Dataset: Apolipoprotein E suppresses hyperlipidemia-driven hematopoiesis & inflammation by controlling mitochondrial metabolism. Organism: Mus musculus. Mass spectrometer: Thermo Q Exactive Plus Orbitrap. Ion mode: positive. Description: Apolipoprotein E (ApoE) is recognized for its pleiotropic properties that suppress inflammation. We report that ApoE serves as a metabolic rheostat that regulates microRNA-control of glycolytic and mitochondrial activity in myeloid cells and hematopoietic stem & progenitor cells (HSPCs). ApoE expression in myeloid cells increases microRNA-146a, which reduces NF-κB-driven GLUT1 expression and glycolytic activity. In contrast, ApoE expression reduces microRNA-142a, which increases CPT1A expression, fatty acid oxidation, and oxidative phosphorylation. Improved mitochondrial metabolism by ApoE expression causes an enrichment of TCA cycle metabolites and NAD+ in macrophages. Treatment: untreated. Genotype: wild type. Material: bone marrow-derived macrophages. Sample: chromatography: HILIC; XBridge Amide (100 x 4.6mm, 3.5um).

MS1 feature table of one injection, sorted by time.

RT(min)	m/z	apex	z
3.22	674.5033	1.5e6	1
3.22	651.4068	1.2e6	1
3.22	292.2483	1.2e6	-
3.22	732.5454	1.2e6	-
3.22	572.4365	1.1e6	-
3.22	746.5611	1.0e6	-
3.22	709.4487	8.6e5	-
3.22	345.1309	8.1e5	-
3.22	549.3405	8.0e5	-
3.22	280.2120	7.1e5	-
3.22	318.1912	6.8e5	-
3.22	344.2431	6.7e5	-
3.22	593.3659	6.7e5	-
3.22	409.1752	6.1e5	-
3.22	279.0998	6.0e5	-
3.22	669.4178	5.9e5	-
3.22	275.2219	5.7e5	-
3.22	307.1752	5.6e5	-
3.22	767.4885	5.4e5	-
3.22	391.2301	5.2e5	-
3.22	343.2235	5.2e5	-
3.22	348.2741	4.5e5	-
3.22	308.1856	4.1e5	-
3.22	315.2529	3.3e5	-
3.22	256.1546	2.8e5	-
3.22	357.2622	2.7e5	-
3.25	500.3793	1.1e6	-
3.25	296.2432	1.1e6	-
3.25	616.4621	1.1e6	-
3.25	268.1393	1.0e6	-
3.25	776.5709	1.0e6	-
3.25	766.5583	9.9e5	-
3.25	695.4323	9.7e5	-
3.25	718.5296	9.3e5	-
3.25	762.5549	8.3e5	-
3.25	753.4742	7.8e5	-
3.25	558.4206	7.8e5	-
3.25	660.4878	7.4e5	-
3.25	637.3906	7.3e5	-
3.25	334.2587	7.0e5	-
3.25	790.5866	6.7e5	-
3.25	320.2431	6.5e5	-
3.25	227.1279	6.5e5	-
3.25	739.4588	6.5e5	-
3.25	244.2272	6.4e5	-
3.25	278.2329	6.2e5	-
3.25	287.2582	6.1e5	-
3.25	521.3088	6.1e5	-
3.25	820.5982	6.0e5	-
3.25	211.1693	5.4e5	-
3.25	340.2693	5.2e5	-
3.25	253.1797	4.3e5	-
3.25	101.0597	4.2e5	-
3.25	273.2427	4.2e5	-
3.25	290.2328	4.0e5	-
3.25	290.1964	3.9e5	-
3.25	304.2482	3.7e5	-
3.25	252.2171	3.6e5	-
3.25	535.3245	3.6e5	-
3.25	376.2336	3.5e5	-
3.25	327.2521	3.3e5	-
3.25	330.1909	3.3e5	-
3.25	365.1708	3.3e5	-
3.25	199.1329	3.2e5	-
3.25	309.2046	3.0e5	-
3.25	322.2223	3.0e5	-
3.25	335.2791	2.9e5	-
3.25	286.1651	2.9e5	-
3.25	362.2535	2.5e5	-
3.25	256.1909	2.4e5	-
3.25	169.0859	2.4e5	-
3.28	328.1754	1.5e6	-
3.28	277.2375	1.4e6	-
3.28	279.2167	1.2e6	-
3.28	540.4265	1.0e6	-
3.28	230.1388	9.6e5	-
3.28	320.2066	9.0e5	-
3.28	287.2218	8.5e5	-
3.28	218.1540	8.4e5	-
3.28	861.4954	8.3e5	-
3.28	884.5919	7.9e5	-
3.28	274.2016	6.4e5	-
3.28	501.2890	6.2e5	-
3.28	349.1049	6.1e5	-
3.28	332.2066	6.0e5	-
3.28	312.1653	5.9e5	-
3.28	279.1804	5.8e5	-
3.28	274.1651	5.6e5	-
3.28	293.1384	5.2e5	-
3.28	279.0926	4.8e5	-
3.28	306.2276	4.2e5	-
3.28	262.1651	3.4e5	-
3.28	341.1359	3.4e5	-
3.28	285.1693	3.2e5	-
3.28	261.2061	3.0e5	-
3.28	295.1307	2.9e5	-
3.28	748.5371	2.8e5	-
3.28	276.2171	2.7e5	-
3.31	235.1541	1.5e6	-
3.31	252.1807	1.2e6	-
